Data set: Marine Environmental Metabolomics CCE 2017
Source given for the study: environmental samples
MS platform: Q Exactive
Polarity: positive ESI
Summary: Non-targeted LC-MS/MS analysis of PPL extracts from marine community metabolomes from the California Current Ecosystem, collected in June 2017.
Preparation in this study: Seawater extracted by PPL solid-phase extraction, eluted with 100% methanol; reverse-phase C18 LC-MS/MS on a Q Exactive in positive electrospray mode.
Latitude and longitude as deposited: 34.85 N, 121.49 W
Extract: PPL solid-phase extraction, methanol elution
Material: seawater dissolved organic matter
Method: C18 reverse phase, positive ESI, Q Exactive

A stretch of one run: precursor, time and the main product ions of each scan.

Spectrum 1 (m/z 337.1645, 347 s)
Major [20-100%]: 157.102; 159.117; 173.096; 185.133; 213.128; 217.123; 227.143; 231.138; 245.154; 255.138; 259.133; 273.149; 291.123; 291.159; 301.143; 319.117; 319.155; 337.165.

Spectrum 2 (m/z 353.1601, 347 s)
Major [20-100%]: 109.065; 159.117; 173.097; 201.128; 229.122; 243.138; 245.154; 247.133; 261.149; 271.133; 275.127; 289.143; 299.127; 307.153; 317.138; 335.149; 335.186; 353.158.

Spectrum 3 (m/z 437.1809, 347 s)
Moderate [5-20%]: 109.065; 119.086; 171.117; 229.123; 299.128. Major [20-100%]: 107.086; 313.143; 327.159; 337.144; 345.170; 355.154; 355.192; 373.165; 383.145; 391.179; 401.156; 419.170; 437.182.

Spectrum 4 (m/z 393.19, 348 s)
Major [20-100%]: 161.096; 171.117; 241.123; 255.138; 269.154; 283.133; 283.169; 301.144; 311.128; 311.164; 329.138; 329.175; 347.149; 357.134; 357.171; 375.144; 375.182; 393.192.

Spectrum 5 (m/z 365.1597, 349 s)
Major [20-100%]: 157.102; 159.117; 171.117; 185.133; 213.128; 241.123; 255.138; 259.133; 273.149; 283.133; 287.128; 301.143; 319.154; 329.138; 329.175; 347.149; 347.186; 365.159.

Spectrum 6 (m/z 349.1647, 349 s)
Major [20-100%]: 157.101; 159.117; 171.117; 197.133; 211.113; 225.129; 229.122; 243.139; 257.154; 267.138; 271.133; 285.149; 303.123; 303.159; 313.144; 331.117; 331.154; 349.165.

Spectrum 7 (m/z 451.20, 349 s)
Major [20-100%]: 95.086; 107.086; 109.065; 119.086; 123.081; 135.081; 157.102; 173.096; 215.107; 323.164; 341.176; 351.159; 369.171; 387.182; 397.165; 415.177; 433.191; 447.347.

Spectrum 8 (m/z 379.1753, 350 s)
Moderate [5-20%]: 157.101; 241.123; 301.143; 315.122; 319.156; 333.133. Major [20-100%]: 255.139; 269.154; 273.148; 287.128; 287.164; 297.148; 315.159; 333.170; 343.154; 361.127; 361.166; 379.175.

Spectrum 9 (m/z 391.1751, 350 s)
Moderate [5-20%]: 157.102; 167.034; 173.097; 183.117; 209.133; 211.112; 267.138; 281.154; 285.148; 299.164; 309.148; 345.171; 355.154; 373.126. Major [20-100%]: 149.024; 327.159; 373.166; 391.175.

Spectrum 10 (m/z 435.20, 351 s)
Major [20-100%]: 109.065; 119.086; 133.101; 283.169; 297.148; 311.164; 325.143; 325.180; 353.144; 353.177; 371.146; 371.188; 381.170; 389.156; 399.142; 399.185; 417.153; 417.203.

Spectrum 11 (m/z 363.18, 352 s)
Major [20-100%]: 157.101; 197.133; 239.144; 243.138; 253.123; 257.154; 271.133; 271.169; 281.154; 285.149; 299.128; 299.164; 317.138; 317.175; 327.159; 345.133; 345.170; 363.181.

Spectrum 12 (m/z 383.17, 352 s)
Major [20-100%]: 119.086; 145.101; 157.102; 173.133; 227.143; 231.138; 255.138; 259.133; 273.149; 283.133; 287.128; 291.160; 301.143; 319.154; 329.138; 337.165; 347.150; 365.160.

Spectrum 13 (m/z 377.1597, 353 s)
Moderate [5-20%]: 107.085; 171.117; 173.096; 225.128; 267.138; 269.154; 271.132; 285.148; 295.132; 299.128; 313.180; 331.154; 341.139; 341.174; 359.187. Major [20-100%]: 313.143; 359.149; 377.158.

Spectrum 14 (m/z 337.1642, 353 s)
Major [20-100%]: 157.101; 171.117; 185.133; 199.112; 213.128; 217.123; 227.143; 231.138; 245.154; 255.138; 259.132; 273.149; 277.143; 291.159; 301.143; 319.117; 319.154; 337.165.

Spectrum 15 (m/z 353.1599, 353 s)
Major [20-100%]: 119.086; 145.101; 173.096; 187.112; 201.127; 229.123; 243.138; 245.154; 247.133; 261.148; 271.133; 275.128; 289.143; 299.127; 307.154; 317.138; 335.149; 353.159.

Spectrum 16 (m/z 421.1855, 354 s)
Moderate [5-20%]: 107.086; 133.101; 157.102; 269.154; 293.154; 297.148; 311.164; 315.159; 329.175; 339.197; 343.155; 367.152; 375.182. Major [20-100%]: 339.159; 357.171; 385.165; 403.177; 421.186.

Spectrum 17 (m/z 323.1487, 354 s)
Major [20-100%]: 159.117; 171.118; 175.112; 185.133; 199.112; 203.107; 213.127; 217.123; 231.139; 241.122; 259.133; 259.169; 277.143; 287.128; 287.164; 305.138; 305.174; 323.148.

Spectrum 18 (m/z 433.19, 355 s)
Moderate [5-20%]: 93.070; 107.086; 145.101; 147.081; 159.081; 159.117; 267.138; 309.148; 323.164; 341.176; 351.159; 387.180; 415.134; 415.217. Major [20-100%]: 369.171; 397.164; 415.176; 433.192.

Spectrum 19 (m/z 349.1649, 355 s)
Moderate [5-20%]: 183.117; 197.133; 289.145. Major [20-100%]: 145.101; 157.102; 159.117; 171.117; 225.128; 239.144; 243.138; 257.154; 267.138; 271.133; 285.148; 303.159; 313.143; 331.154; 349.165.

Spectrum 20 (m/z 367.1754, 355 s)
Major [20-100%]: 157.101; 171.117; 173.097; 229.123; 243.138; 257.154; 261.148; 275.129; 275.163; 285.148; 303.123; 303.159; 313.143; 321.171; 331.154; 349.128; 349.166; 367.176.

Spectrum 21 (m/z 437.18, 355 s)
Moderate [5-20%]: 109.065; 119.086; 171.117; 313.143; 373.203. Major [20-100%]: 107.086; 191.107; 255.138; 295.132; 327.159; 355.153; 355.191; 373.165; 391.177; 401.155; 401.208; 419.167; 437.180.

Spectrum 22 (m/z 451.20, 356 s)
Major [20-100%]: 89.060; 95.086; 107.086; 109.065; 119.086; 133.086; 133.101; 161.096; 173.097; 327.160; 341.176; 369.169; 387.182; 397.165; 415.176; 433.192; 447.349; 451.202.

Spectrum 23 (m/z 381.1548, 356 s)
Major [20-100%]: 157.102; 229.122; 243.138; 271.133; 271.169; 289.143; 299.128; 299.164; 303.159; 317.139; 317.175; 327.159; 335.149; 345.133; 345.171; 363.144; 363.182; 381.152.

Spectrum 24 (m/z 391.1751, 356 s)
Moderate [5-20%]: 157.102; 167.034; 171.117; 209.134; 225.128; 239.143; 267.138; 281.154; 285.149; 299.164; 309.148; 331.154; 355.155. Major [20-100%]: 149.024; 327.159; 345.170; 373.165; 391.175.

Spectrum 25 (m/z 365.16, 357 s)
Major [20-100%]: 119.086; 171.117; 213.127; 241.123; 255.138; 257.154; 259.133; 273.148; 283.133; 283.169; 301.143; 301.179; 319.154; 329.138; 329.175; 347.149; 347.187; 365.159.

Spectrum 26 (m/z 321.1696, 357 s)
Major [20-100%]: 157.101; 159.117; 171.117; 173.096; 173.133; 187.112; 201.127; 215.107; 229.122; 243.138; 257.118; 257.154; 275.128; 275.164; 285.149; 303.122; 303.159; 321.171.

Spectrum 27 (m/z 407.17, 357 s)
Moderate [5-20%]: 119.086; 215.107; 255.138; 269.153; 283.132; 299.164; 343.192; 371.189; 389.199. Major [20-100%]: 297.148; 315.159; 325.143; 325.180; 343.155; 361.163; 371.146; 389.156; 407.169.

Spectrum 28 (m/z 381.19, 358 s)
Major [20-100%]: 157.101; 187.112; 243.139; 257.117; 257.154; 271.133; 275.128; 285.149; 289.144; 299.128; 299.164; 317.139; 317.175; 335.149; 345.133; 345.171; 363.144; 363.182.

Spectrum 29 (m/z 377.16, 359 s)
Moderate [5-20%]: 145.101; 171.117; 197.133; 225.128; 239.143; 257.154; 267.138; 271.135; 285.148; 295.133; 313.143; 313.179; 331.154; 341.138; 341.176; 359.187. Major [20-100%]: 359.149; 377.158.

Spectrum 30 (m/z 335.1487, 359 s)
Moderate [5-20%]: 119.086; 157.101; 159.117; 185.133; 187.112; 201.128. Major [20-100%]: 171.117; 225.128; 229.123; 243.138; 271.133; 271.169; 289.144; 299.127; 299.164; 317.139; 317.175; 335.148.

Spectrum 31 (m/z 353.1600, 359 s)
Major [20-100%]: 119.086; 159.117; 171.117; 173.097; 187.112; 201.128; 229.124; 243.138; 245.154; 247.133; 261.148; 271.133; 289.143; 307.152; 317.138; 317.175; 335.148; 353.159.

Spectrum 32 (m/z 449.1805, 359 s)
Moderate [5-20%]: 107.086; 109.065; 119.086; 123.081; 133.101; 157.102; 159.117; 269.116; 321.185; 339.159; 367.154; 385.161; 403.174; 413.203; 417.151; 431.162; 447.346. Major [20-100%]: 449.178.

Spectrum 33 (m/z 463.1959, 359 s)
Moderate [5-20%]: 83.049; 95.049; 109.065; 119.086; 121.101; 133.101; 149.097; 159.117; 163.075; 185.096; 353.174; 417.191; 427.173. Major [20-100%]: 107.086; 381.170; 399.180; 445.189; 463.199.

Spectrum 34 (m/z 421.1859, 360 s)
Moderate [5-20%]: 107.086; 109.065; 135.081; 255.139; 269.153; 283.133; 315.159; 329.175; 357.133; 361.165; 375.184. Major [20-100%]: 297.148; 311.164; 339.159; 357.170; 385.163; 403.178; 421.191.

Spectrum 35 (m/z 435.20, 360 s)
Major [20-100%]: 83.049; 107.086; 119.086; 145.102; 149.096; 151.075; 211.112; 297.148; 311.164; 325.180; 353.176; 371.146; 371.187; 381.170; 389.159; 399.183; 417.151; 417.198.

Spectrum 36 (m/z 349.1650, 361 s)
Major [20-100%]: 119.086; 157.101; 159.117; 197.133; 219.065; 225.128; 239.143; 243.138; 257.154; 267.138; 271.133; 285.149; 289.144; 303.159; 313.143; 331.154; 331.191; 349.165.

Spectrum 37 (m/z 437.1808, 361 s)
Moderate [5-20%]: 107.086; 133.102; 183.117; 211.112; 229.123; 331.155; 377.160. Major [20-100%]: 95.049; 199.111; 313.143; 327.159; 355.154; 355.192; 373.165; 391.179; 401.154; 419.165; 437.180.

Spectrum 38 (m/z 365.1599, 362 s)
Major [20-100%]: 145.102; 171.117; 213.128; 227.144; 231.138; 241.122; 255.138; 259.133; 273.149; 283.133; 301.143; 301.179; 319.154; 329.139; 329.175; 347.150; 347.187; 365.159.

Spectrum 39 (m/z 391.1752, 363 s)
Moderate [5-20%]: 157.101; 167.034; 197.133; 267.138; 281.154; 285.148; 299.128; 299.164; 309.148; 331.155; 373.127; 373.204. Major [20-100%]: 149.024; 327.159; 345.171; 355.155; 373.165; 391.175.

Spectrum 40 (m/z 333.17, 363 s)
Moderate [5-20%]: 119.086; 145.101; 157.102; 171.116; 199.113; 213.128; 255.139; 273.149. Major [20-100%]: 227.143; 241.123; 269.118; 269.154; 287.128; 287.164; 297.149; 315.123; 315.159; 333.170.

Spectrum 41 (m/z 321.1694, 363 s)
Major [20-100%]: 145.101; 157.102; 159.117; 171.117; 173.133; 187.112; 215.144; 229.122; 243.138; 257.117; 257.154; 261.148; 275.128; 275.164; 285.149; 303.122; 303.159; 321.170.

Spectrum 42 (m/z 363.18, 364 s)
Moderate [5-20%]: 171.117; 173.096; 197.133; 239.144; 243.138; 257.154; 281.153. Major [20-100%]: 203.126; 271.134; 271.168; 299.128; 299.164; 317.138; 317.175; 327.159; 345.133; 345.171; 363.181.

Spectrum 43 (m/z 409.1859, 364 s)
Major [20-100%]: 119.085; 157.102; 187.112; 189.091; 215.107; 257.153; 281.153; 285.149; 299.164; 313.144; 327.160; 345.133; 345.170; 355.155; 363.183; 373.164; 391.177; 409.190.

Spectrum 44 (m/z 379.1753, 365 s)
Moderate [5-20%]: 229.123; 271.168; 315.122; 319.153; 325.144; 361.127. Major [20-100%]: 157.101; 255.138; 269.154; 273.148; 287.164; 297.148; 301.143; 315.159; 333.169; 343.155; 361.165; 379.175.

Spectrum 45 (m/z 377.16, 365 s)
Moderate [5-20%]: 167.144; 183.117; 197.133; 225.128; 267.138; 269.154; 271.133; 285.149; 295.133; 313.180; 315.158; 341.139; 341.176; 359.187. Major [20-100%]: 313.143; 331.154; 359.149; 377.158.

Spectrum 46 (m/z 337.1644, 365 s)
Major [20-100%]: 119.086; 145.101; 159.117; 171.117; 185.133; 203.107; 213.128; 217.123; 227.144; 231.138; 245.154; 255.138; 259.133; 273.149; 291.159; 301.143; 319.154; 337.164.

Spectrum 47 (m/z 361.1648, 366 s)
Moderate [5-20%]: 107.086; 133.102; 145.102; 171.116; 183.117; 209.133; 241.123; 255.139; 269.154; 279.138; 297.184; 315.196; 325.144; 343.192. Major [20-100%]: 297.149; 315.159; 343.154; 361.164.

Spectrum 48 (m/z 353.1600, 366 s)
Major [20-100%]: 159.117; 171.117; 173.133; 187.112; 201.128; 229.123; 243.138; 247.132; 261.149; 271.133; 275.128; 289.144; 307.153; 317.139; 317.175; 335.149; 335.186; 353.158.

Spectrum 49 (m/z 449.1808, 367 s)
Moderate [5-20%]: 107.086; 109.065; 119.086; 133.101; 145.102; 161.096; 311.164; 339.160; 367.154; 385.203; 403.178; 413.198; 431.212; 447.348. Major [20-100%]: 385.161; 413.152; 431.161; 449.176.

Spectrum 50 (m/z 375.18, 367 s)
Moderate [5-20%]: 105.070; 109.065; 139.076; 157.102; 181.086; 255.138; 283.133; 283.169; 293.154; 311.127; 315.159; 339.160. Major [20-100%]: 311.164; 329.138; 329.176; 357.132; 357.170; 375.181.

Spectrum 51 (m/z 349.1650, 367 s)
Moderate [5-20%]: 229.122. Major [20-100%]: 159.117; 171.117; 183.117; 197.132; 225.128; 239.144; 243.138; 257.154; 267.138; 285.149; 303.159; 313.143; 313.180; 331.117; 331.154; 331.191; 349.165.

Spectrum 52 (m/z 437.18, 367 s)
Moderate [5-20%]: 163.076; 171.117; 191.107; 345.170. Major [20-100%]: 123.081; 157.102; 229.122; 281.154; 327.159; 355.154; 355.190; 373.161; 383.187; 391.176; 401.154; 401.206; 419.164; 437.178.

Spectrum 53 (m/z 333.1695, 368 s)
Major [20-100%]: 143.086; 159.117; 171.117; 173.097; 199.112; 213.128; 227.143; 241.122; 241.159; 269.117; 269.154; 273.149; 287.128; 287.164; 297.148; 315.122; 315.159; 333.171.

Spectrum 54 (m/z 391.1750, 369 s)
Moderate [5-20%]: 119.086; 167.034; 171.117; 239.144; 267.138; 281.154; 285.148; 299.164; 309.148; 345.171; 355.154; 355.192; 373.126; 373.203. Major [20-100%]: 149.024; 327.159; 373.165; 391.174.

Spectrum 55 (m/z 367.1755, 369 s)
Major [20-100%]: 157.102; 159.117; 173.096; 197.133; 229.123; 243.138; 257.154; 261.149; 271.133; 275.164; 285.149; 289.143; 303.159; 313.143; 321.170; 331.154; 349.165; 367.174.

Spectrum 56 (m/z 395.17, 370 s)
Major [20-100%]: 119.086; 157.101; 159.117; 243.138; 257.154; 271.133; 285.149; 289.143; 297.185; 303.159; 313.143; 317.139; 331.154; 341.138; 349.166; 359.149; 377.160; 395.169.

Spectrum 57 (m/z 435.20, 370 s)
Major [20-100%]: 107.086; 133.102; 135.080; 145.102; 157.101; 161.096; 311.165; 325.143; 325.181; 329.175; 353.176; 371.148; 371.187; 381.171; 389.197; 399.180; 417.150; 417.198.

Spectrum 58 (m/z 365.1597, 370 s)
Major [20-100%]: 145.101; 159.117; 171.117; 213.128; 241.123; 255.138; 259.133; 273.148; 283.133; 283.169; 301.143; 301.179; 319.154; 329.138; 329.175; 347.149; 347.186; 365.158.

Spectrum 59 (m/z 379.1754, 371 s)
Moderate [5-20%]: 107.085; 171.117; 183.117; 187.111; 319.154. Major [20-100%]: 157.101; 227.143; 255.138; 269.154; 287.164; 297.148; 301.143; 315.159; 333.170; 343.155; 361.127; 361.165; 379.174.

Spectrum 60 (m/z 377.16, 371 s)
Moderate [5-20%]: 129.055; 171.117; 183.117; 211.112; 253.123; 267.138; 285.148; 295.132; 295.169; 299.127; 313.180; 341.138; 341.176. Major [20-100%]: 313.143; 331.154; 359.149; 359.187; 377.158.

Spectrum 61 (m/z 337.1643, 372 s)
Major [20-100%]: 145.102; 159.117; 173.133; 175.112; 185.133; 189.091; 213.128; 217.122; 227.143; 231.138; 245.154; 255.138; 259.133; 273.149; 291.159; 301.143; 319.154; 337.164.

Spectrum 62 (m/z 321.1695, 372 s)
Major [20-100%]: 107.086; 145.101; 159.117; 171.117; 173.097; 173.133; 201.128; 215.144; 229.122; 243.138; 257.117; 257.154; 275.128; 275.164; 285.148; 303.122; 303.159; 321.170.

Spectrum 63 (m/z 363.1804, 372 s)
Major [20-100%]: 171.117; 211.148; 253.160; 257.154; 271.134; 271.169; 281.153; 285.148; 289.180; 299.128; 299.164; 303.159; 317.139; 317.175; 327.159; 345.133; 345.171; 363.180.

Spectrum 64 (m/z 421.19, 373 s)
Moderate [5-20%]: 119.086; 121.101; 133.101; 145.101; 171.117; 187.112; 269.154; 315.156; 361.164; 375.183. Major [20-100%]: 297.148; 311.164; 329.175; 339.159; 357.170; 385.162; 403.175; 421.189.

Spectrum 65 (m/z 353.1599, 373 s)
Major [20-100%]: 119.086; 145.102; 161.096; 229.123; 243.138; 247.133; 261.149; 271.133; 275.128; 289.143; 289.179; 307.153; 317.138; 317.175; 318.178; 335.149; 335.185; 353.160.

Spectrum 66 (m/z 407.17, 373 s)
Moderate [5-20%]: 173.096; 199.111; 269.153; 283.130; 297.183; 301.141; 315.157. Major [20-100%]: 297.146; 325.141; 325.178; 343.152; 343.190; 361.163; 371.147; 371.186; 389.155; 389.195; 407.165.

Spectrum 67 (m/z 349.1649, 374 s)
Moderate [5-20%]: 157.101; 161.096; 171.117; 173.097; 187.112; 229.122; 267.138; 313.180; 331.117. Major [20-100%]: 239.143; 243.139; 257.154; 285.149; 303.159; 313.143; 331.154; 331.191; 349.164.

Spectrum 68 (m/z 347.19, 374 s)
Moderate [5-20%]: 107.086; 119.086; 171.117; 197.133; 213.129; 241.123; 269.154; 287.165. Major [20-100%]: 241.159; 255.138; 283.133; 283.169; 301.143; 301.180; 311.164; 329.138; 329.176; 347.186.

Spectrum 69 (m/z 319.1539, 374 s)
Moderate [5-20%]: 145.101; 157.102; 159.117; 171.117; 173.133; 185.133; 213.128; 227.144; 231.137; 241.122; 245.153; 259.132; 283.133; 301.179. Major [20-100%]: 255.138; 273.149; 301.143; 319.153.

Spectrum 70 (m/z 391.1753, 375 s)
Moderate [5-20%]: 119.086; 121.101; 145.101; 157.101; 167.034; 239.144; 281.153; 285.148; 299.164; 309.148; 313.143; 345.171; 355.155; 355.190. Major [20-100%]: 149.024; 327.159; 373.165; 391.175.

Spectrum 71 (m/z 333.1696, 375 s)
Moderate [5-20%]: 157.102; 159.117; 183.117; 227.143; 287.129; 297.148. Major [20-100%]: 171.117; 173.133; 185.133; 213.128; 241.123; 241.159; 259.169; 269.154; 273.149; 287.164; 315.159; 333.170.

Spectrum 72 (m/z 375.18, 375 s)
Moderate [5-20%]: 133.102; 145.101; 157.102; 183.117; 237.128; 251.144; 255.138; 269.153; 283.132; 283.169; 311.128; 329.138; 339.160; 357.130. Major [20-100%]: 311.164; 329.175; 357.170; 375.180.

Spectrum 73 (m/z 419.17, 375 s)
Moderate [5-20%]: 121.101; 133.101; 173.096; 267.138; 281.153; 309.148; 327.159; 337.143; 337.180; 355.155; 355.186; 373.158; 373.201; 383.144; 383.188; 401.151. Major [20-100%]: 401.203; 419.168.

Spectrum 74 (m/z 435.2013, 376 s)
Major [20-100%]: 107.086; 119.086; 121.101; 157.102; 187.112; 283.134; 283.170; 311.164; 325.145; 343.155; 353.176; 357.171; 371.148; 371.187; 381.170; 399.181; 417.154; 417.200.
